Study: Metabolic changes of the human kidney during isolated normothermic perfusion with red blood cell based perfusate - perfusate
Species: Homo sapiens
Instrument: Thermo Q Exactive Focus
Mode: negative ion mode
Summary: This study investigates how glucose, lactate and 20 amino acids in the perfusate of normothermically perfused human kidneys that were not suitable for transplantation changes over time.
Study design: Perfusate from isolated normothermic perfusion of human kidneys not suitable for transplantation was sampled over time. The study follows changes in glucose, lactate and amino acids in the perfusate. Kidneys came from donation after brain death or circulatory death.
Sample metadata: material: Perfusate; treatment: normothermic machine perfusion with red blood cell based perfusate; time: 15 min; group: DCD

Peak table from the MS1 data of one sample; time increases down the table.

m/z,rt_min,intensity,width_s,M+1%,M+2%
494.970,12.63,7.6e4,11,-,-
223.110,12.63,7.5e4,12,-,-
118.927,12.63,6.9e4,10,-,-
430.849,12.63,6.8e4,12,-,-
311.086,12.63,6.7e4,6,-,-
193.911,12.63,6.6e4,3,-,-
96.977,12.63,6.5e4,7,-,-
222.933,12.63,6.3e4,11,-,-
696.092,12.63,4.1e4,4,-,-
725.932,12.63,3.7e4,4,-,-
358.107,12.63,7.4e4,4,-,-
137.036,12.64,6.9e4,17,-,-
168.980,12.64,6.6e4,7,-,-
354.891,12.64,4.8e4,4,-,-
101.010,12.64,8.1e4,3,-,-
183.013,12.65,1.7e5,21,-,-
506.006,12.65,1.7e5,31,-,-
310.935,12.65,1.5e5,16,-,-
159.939,12.65,1.1e5,12,-,-
444.901,12.65,7.1e4,5,-,-
532.088,12.66,2.5e5,17,26,-
248.986,12.66,2.3e5,29,-,-
145.970,12.66,8.8e4,15,-,-
76.979,12.66,8.1e4,5,-,-
287.977,12.66,7.4e4,14,-,-
336.890,12.66,6.9e4,26,-,-
364.903,12.66,5.1e4,2,-,-
452.080,12.66,5.1e4,3,-,-
534.836,12.66,4.6e4,5,-,-
294.906,12.66,4.3e4,4,-,-
239.016,12.66,4.0e4,2,-,-
274.887,12.66,4.0e4,5,-,-
384.906,12.66,2.6e5,18,-,-
434.949,12.66,1.9e5,13,-,-
198.966,12.66,1.4e5,17,-,-
248.960,12.66,9.7e4,18,-,-
116.035,12.66,5.5e4,9,-,-
370.077,12.67,9.9e4,14,-,-
250.145,12.67,6.7e4,19,-,-
520.851,12.67,2.8e5,18,-,-
100.010,12.67,2.5e5,28,-,-
429.106,12.67,2.3e5,26,-,-
588.009,12.67,1.7e5,16,-,-
390.063,12.67,9.7e4,9,-,-
280.968,12.67,6.8e4,17,-,-
534.066,12.67,5.2e4,8,-,-
423.928,12.67,4.5e4,3,-,-
428.932,12.67,4.3e4,4,-,-
116.072,12.68,5.1e4,4,-,-
474.046,12.68,4.9e4,15,-,-
344.319,12.68,4.9e4,2,-,-
232.965,12.68,1.5e5,19,-,-
244.962,12.68,5.8e4,4,-,-
430.099,12.69,9.9e4,13,-,-
157.994,12.69,8.1e4,5,-,-
500.874,12.69,4.6e4,4,-,-
227.101,12.69,4.1e4,4,-,-
386.885,12.69,9.0e4,22,-,-
446.880,12.69,8.9e4,17,-,-
119.070,12.69,6.4e4,27,-,-
440.898,12.69,5.2e4,2,-,-
206.950,12.69,5.0e4,13,-,-
236.971,12.69,3.5e4,2,-,-
511.108,12.70,4.3e4,5,-,-
111.020,12.70,3.9e4,7,-,-
317.893,12.70,3.0e4,4,-,-
182.988,12.70,1.7e5,27,-,-
354.892,12.70,7.1e4,5,-,-
143.071,12.70,3.8e4,4,-,-
99.033,12.70,3.4e4,13,-,-
478.841,12.71,7.4e4,11,-,-
116.072,12.71,5.2e4,78,-,-
82.003,12.71,1.2e5,7,-,-
272.922,12.71,8.2e4,10,-,-
408.867,12.71,4.8e4,15,-,-
343.821,12.71,3.5e4,3,-,-
228.932,12.72,2.0e5,20,-,-
312.879,12.72,4.4e4,3,-,-
340.990,12.72,3.6e4,6,-,-
471.008,12.72,3.0e4,3,-,-
196.866,12.73,8.2e4,8,-,-
165.951,12.73,6.8e4,3,-,-
111.947,12.73,4.4e4,12,-,-
288.082,12.73,3.9e4,7,-,-
86.000,12.73,3.7e4,5,-,-
164.978,12.74,1.5e5,26,-,-
294.904,12.74,6.4e4,18,-,-
452.080,12.74,5.2e4,7,-,-
302.947,12.74,4.6e4,8,-,-
239.016,12.74,3.4e4,2,-,-
140.009,12.74,4.5e4,7,-,-
131.071,12.74,3.9e4,3,-,-
250.940,12.74,3.6e4,3,-,-
113.024,12.74,3.1e4,3,-,-
174.897,12.75,1.4e5,6,-,-
140.982,12.75,1.1e5,11,-,-
177.983,12.75,5.7e4,16,-,-
174.907,12.75,5.2e4,13,-,-
279.065,12.75,3.5e4,4,-,-
244.962,12.75,5.0e4,4,-,-
396.911,12.75,4.4e4,2,-,-
274.916,12.76,1.9e5,25,-,-
248.973,12.76,4.6e4,5,-,-
293.926,12.76,4.1e4,17,-,-
201.123,12.76,4.1e4,2,-,-
134.865,12.77,6.5e4,13,-,-
140.977,12.77,6.1e4,3,-,-
232.915,12.77,5.4e4,26,-,-
254.897,12.77,5.2e4,18,-,-
143.071,12.77,5.0e4,2,-,-
418.893,12.77,4.4e4,7,-,-
703.950,12.77,3.2e4,3,-,-
274.887,12.77,4.9e4,5,-,-
280.921,12.78,2.6e5,33,-,-
137.996,12.78,6.2e4,23,-,-
306.876,12.78,3.2e4,6,-,-
188.939,12.79,2.4e5,27,-,-
392.042,12.79,8.1e4,8,-,-
136.863,12.79,4.2e4,7,-,-
204.913,12.79,3.4e4,5,-,-
221.067,12.79,3.3e4,7,-,-
293.176,12.79,4.1e4,7,-,-
138.999,12.79,4.1e4,3,-,-
315.254,12.79,3.1e4,5,-,-
194.410,12.80,6.3e4,7,-,-
125.900,12.80,5.2e4,5,-,-
214.911,12.80,4.3e4,6,-,-
253.217,12.80,3.4e4,16,-,-
76.979,12.80,6.5e4,3,-,-
118.927,12.80,3.0e4,5,-,-
132.868,12.81,9.6e4,40,-,-
344.319,12.81,4.7e4,10,-,-
364.903,12.81,4.3e4,8,-,-
308.060,12.81,1.4e5,28,-,-
354.892,12.81,4.2e4,8,-,-
138.936,12.81,3.8e4,4,-,-
254.961,12.81,3.7e4,15,-,-
179.056,12.81,3.6e4,5,-,-
141.975,12.81,3.2e4,4,-,-
174.894,12.82,2.7e5,5,-,-
196.864,12.82,8.2e4,7,-,-
256.905,12.82,4.1e4,2,-,-
123.988,12.82,3.3e4,3,-,-
325.184,12.82,3.0e4,17,-,-
138.999,12.82,3.0e4,4,-,-
201.412,12.82,5.0e4,23,-,-
140.982,12.82,4.8e4,8,-,-
329.030,12.82,4.4e4,28,-,-
231.023,12.82,3.3e4,3,-,-
414.087,12.82,3.3e4,3,-,-
125.900,12.83,4.2e4,4,-,-
166.957,12.83,4.2e4,11,-,-
150.002,12.83,3.7e4,3,-,-
97.027,12.83,3.1e4,4,-,-
139.081,12.83,3.1e4,8,-,-
134.973,12.83,1.6e5,25,-,-
834.734,12.83,3.2e4,11,-,-
147.049,12.84,4.8e4,7,-,-
141.063,12.85,2.4e5,3,-,-
117.019,12.85,9.5e4,12,-,-
157.994,12.85,8.2e4,9,-,-
135.030,12.85,3.9e4,3,-,-
288.083,12.86,4.1e4,4,-,-
78.956,12.86,5.7e4,3,-,-
76.979,12.86,5.5e4,6,-,-
304.078,12.87,3.6e4,4,-,-
188.966,12.87,3.1e4,2,-,-
74.033,12.87,4.0e4,5,-,-
161.045,12.88,2.6e5,14,-,-
466.014,12.88,1.3e5,27,-,-
229.119,12.88,9.6e4,17,-,-
147.947,12.88,3.5e4,11,-,-
103.004,12.90,7.8e4,10,-,-
132.030,12.90,4.7e4,9,-,-
143.035,12.90,3.6e4,9,-,-
358.107,12.90,1.0e5,9,-,-
239.016,12.90,9.5e4,6,-,-
115.004,12.90,7.2e4,15,-,-
158.970,12.90,5.3e4,21,-,-
205.071,12.91,5.1e4,8,-,-
138.999,12.91,3.1e4,5,-,-
140.973,12.91,1.8e5,2,-,-
247.990,12.91,1.6e5,5,-,-
189.077,12.91,8.0e4,10,-,-
178.963,12.91,5.5e4,9,-,-
235.953,12.91,5.4e4,5,-,-
172.088,12.91,3.9e4,27,-,-
159.030,12.91,3.5e4,6,-,-
145.077,12.91,3.2e4,5,-,-
310.055,12.91,3.1e4,4,-,-
140.972,12.92,2.8e5,8,-,-
166.022,12.92,1.9e5,17,-,-
370.061,12.92,1.8e5,28,13,-
162.041,12.92,7.9e4,8,-,-
174.012,12.92,7.4e4,337,-,-
165.951,12.92,5.6e4,9,-,-
681.968,12.92,4.2e4,13,-,-
188.966,12.92,4.2e4,17,-,-
234.379,12.92,3.3e4,3,-,-
768.790,12.92,3.1e4,11,-,-
315.254,12.92,3.1e4,7,-,-
119.061,12.92,3.0e4,6,-,-
174.896,12.92,2.6e5,5,-,-
177.040,12.92,1.6e5,14,-,-
163.024,12.92,1.3e5,9,-,-
407.838,12.92,3.5e4,5,-,-
221.067,12.92,3.3e4,6,-,-
315.041,12.93,1.9e5,10,-,-
117.019,12.93,9.9e4,115,-,-
191.056,12.93,7.9e4,11,-,-
151.040,12.93,4.2e4,19,-,-
174.041,12.93,3.8e4,3,-,-
249.986,12.93,3.3e4,4,-,-
307.876,12.93,3.1e4,13,-,-
113.024,12.93,3.1e4,6,-,-
157.050,12.93,1.3e5,42,-,-
76.979,12.93,3.9e4,4,-,-
290.088,12.93,3.8e4,2,-,-
306.376,12.93,3.8e4,4,-,-
145.051,12.93,3.1e4,9,-,-
174.899,12.94,9.2e4,11,-,-
134.865,12.94,3.5e4,5,-,-
158.046,12.95,7.8e4,22,-,-
111.000,12.95,5.9e4,24,-,-
205.035,12.95,1.6e5,13,-,-
486.021,12.95,3.6e4,13,-,-
158.956,12.95,3.3e4,17,-,-
111.009,12.96,1.7e5,20,-,-
123.022,12.96,8.9e4,12,-,-
164.011,12.96,4.7e4,14,-,-
202.036,12.96,4.3e4,25,-,-
145.077,12.96,3.6e4,3,-,-
149.009,12.96,7.7e4,9,-,-
175.018,12.97,2.8e5,4,-,-
157.087,12.97,8.0e4,38,-,-
209.030,12.97,6.1e4,10,-,-
76.979,12.97,4.3e4,4,-,-
201.123,12.97,3.5e4,2,-,-
190.035,12.97,6.7e4,10,-,-
214.911,12.97,3.8e4,30,-,-
177.982,12.97,3.3e4,10,-,-
128.951,12.97,3.2e4,7,-,-
270.062,12.98,4.3e4,9,-,-
293.088,12.98,3.8e4,4,-,-
192.911,12.98,3.5e4,5,-,-
161.072,12.98,3.1e4,5,-,-
115.007,12.98,2.8e5,9,5,-
80.975,12.98,2.6e5,52,-,-
140.972,12.98,1.7e5,5,-,-
103.004,12.98,7.2e4,121,-,-
85.029,12.98,6.2e4,60,-,-
125.900,12.99,5.8e4,4,-,-
125.900,13.00,4.4e4,5,-,-
149.108,13.00,3.6e4,10,-,-
388.876,13.01,7.6e4,41,-,-
306.875,13.01,3.3e4,17,-,-
119.071,13.01,3.1e4,3,-,-
141.063,13.02,1.1e5,2,-,-
156.893,13.02,4.5e4,34,-,-
145.077,13.02,3.5e4,3,-,-
174.908,13.03,6.1e4,7,-,-
306.902,13.03,4.1e4,3,-,-
306.376,13.03,3.5e4,5,-,-
659.987,13.04,5.0e4,6,-,-
221.066,13.04,3.0e4,2,-,-
207.014,13.04,5.6e4,22,-,-
605.956,13.04,3.6e4,7,-,-
115.007,13.05,2.8e5,96,-,-
172.901,13.05,7.6e4,88,-,-
76.979,13.05,4.4e4,10,-,-
158.127,13.05,3.4e4,20,-,-
159.077,13.06,3.1e4,14,-,-
175.006,13.06,4.9e4,5,-,-
175.004,13.07,6.9e4,4,-,-
95.980,13.08,9.3e4,22,-,-
187.098,13.09,3.4e4,8,-,-
74.033,13.09,3.3e4,23,-,-
174.897,13.09,1.2e5,4,-,-
141.063,13.10,9.0e4,14,-,-
161.108,13.10,3.7e4,23,-,-
140.973,13.10,1.0e5,9,-,-
154.947,13.11,3.2e4,11,-,-
145.051,13.12,3.4e4,3,-,-
463.045,13.12,1.4e5,153,-,-
746.809,13.12,4.0e4,13,-,-
308.900,13.12,3.3e4,23,-,-
467.047,13.14,5.2e4,17,-,-
125.900,13.14,4.2e4,3,-,-
548.866,13.15,2.3e5,63,-,-
193.912,13.15,7.2e4,36,-,-
138.936,13.15,3.4e4,22,-,-
90.028,13.16,5.4e4,40,-,-
175.023,13.16,4.3e4,2,-,-
445.034,13.17,4.9e4,17,-,-
201.123,13.17,3.1e4,8,-,-
105.019,13.17,1.1e5,19,-,-
151.061,13.17,3.2e4,11,-,-
88.988,13.18,2.4e5,48,-,-
123.022,13.18,1.0e5,12,-,-
125.900,13.18,4.0e4,3,-,-
221.066,13.18,3.1e4,30,-,-
156.895,13.19,3.8e4,4,-,-
533.068,13.19,4.8e4,20,-,-
210.088,13.19,3.1e4,41,-,-
175.019,13.22,2.8e5,12,-,-
151.040,13.22,3.1e4,6,-,-
638.006,13.23,8.5e4,126,-,-
125.900,13.24,4.1e4,3,-,-
98.972,13.26,3.2e4,18,-,-
318.361,13.27,3.5e4,17,-,-
119.070,13.29,4.7e4,2,-,-
125.900,13.29,4.5e4,6,-,-
96.977,13.30,6.7e4,22,-,-
175.006,13.30,5.9e4,4,-,-
196.915,13.30,4.4e4,6,-,-
78.959,13.32,2.0e5,2,-,-
96.977,13.32,6.2e4,8,-,-
174.893,13.33,2.6e5,2,-,-
118.999,13.33,4.5e4,7,-,-
76.979,13.33,3.6e4,9,-,-
123.022,13.34,9.6e4,16,-,-
113.024,13.34,3.2e4,21,-,-
174.894,13.35,2.8e5,1,-,-
221.104,13.35,4.6e4,55,-,-
78.959,13.36,2.0e5,2,-,-
175.021,13.36,1.4e5,2,-,-
256.939,13.36,3.3e4,16,-,-
172.088,13.37,3.0e4,6,-,-
175.018,13.37,2.8e5,9,-,-
351.924,13.37,2.1e5,136,-,-
174.892,13.37,1.8e5,2,-,-
141.061,13.37,5.1e4,13,-,-
159.077,13.37,3.2e4,5,-,-
252.944,13.38,3.2e4,42,-,-
174.908,13.39,4.0e4,2,-,-
125.900,13.40,4.0e4,4,-,-
154.966,13.40,3.7e4,40,-,-
174.894,13.41,2.6e5,3,-,-
175.005,13.41,5.0e4,8,-,-
140.972,13.41,4.4e4,3,-,-
156.894,13.41,3.5e4,4,-,-
352.924,13.43,2.1e5,125,-,-
256.947,13.43,5.5e4,75,-,-
306.875,13.44,3.0e4,2,-,-
78.958,13.45,2.8e5,9,-,-
174.896,13.45,2.5e5,5,-,-
140.972,13.45,4.4e4,2,-,-
276.887,13.45,3.8e4,4,-,-
161.072,13.45,3.8e4,14,-,-
119.071,13.45,3.8e4,3,-,-
199.957,13.46,3.1e4,18,-,-
96.977,13.47,6.1e4,14,-,-
175.019,13.48,2.6e5,4,-,-
191.055,13.48,3.0e4,39,-,-
76.979,13.48,3.7e4,9,-,-
151.061,13.48,3.0e4,20,-,-
187.098,13.48,3.0e4,202,-,-
332.909,13.49,1.0e5,200,-,-
196.915,13.49,4.9e4,29,-,-
156.895,13.49,3.0e4,2,-,-
174.900,13.50,7.2e4,19,-,-
78.959,13.51,2.0e5,6,-,-
125.900,13.52,5.1e4,7,-,-
174.893,13.53,2.3e5,3,-,-
172.088,13.53,3.3e4,6,-,-
175.017,13.53,2.5e5,6,-,-
200.953,13.53,1.1e5,324,-,-
406.840,13.53,4.1e4,51,-,-
348.104,13.54,1.2e5,41,-,-
175.004,13.54,5.5e4,6,-,-
464.037,13.56,1.5e5,362,-,-
156.893,13.56,3.7e4,37,-,-
141.063,13.57,3.5e4,8,-,-
272.924,13.59,1.2e5,158,-,-
175.006,13.59,5.6e4,7,-,-
174.908,13.60,5.3e4,4,-,-
119.070,13.60,4.8e4,15,-,-
156.895,13.60,3.4e4,20,-,-
444.032,13.60,2.6e5,291,-,-
74.033,13.62,4.2e4,5,-,-
76.970,13.63,5.8e4,10,-,-
176.064,13.63,3.1e4,23,-,-
199.957,13.63,3.0e4,6,-,-
125.900,13.64,4.0e4,3,-,-
174.893,13.65,1.8e5,1,-,-
140.973,13.66,3.5e4,15,-,-
78.957,13.66,3.6e4,11,-,-
174.909,13.67,3.9e4,5,-,-
125.900,13.68,3.9e4,4,-,-
174.906,13.70,4.8e4,7,-,-
78.958,13.71,2.7e5,6,-,-
175.005,13.71,5.1e4,28,-,-
76.979,13.71,3.5e4,3,-,-
125.900,13.74,3.7e4,3,-,-
76.970,13.76,5.5e4,5,-,-
125.900,13.76,4.3e4,8,-,-
101.061,13.77,5.5e4,10,-,-
76.979,13.77,3.0e4,2,-,-
78.958,13.78,2.3e5,2,-,-
172.088,13.80,3.0e4,23,-,-
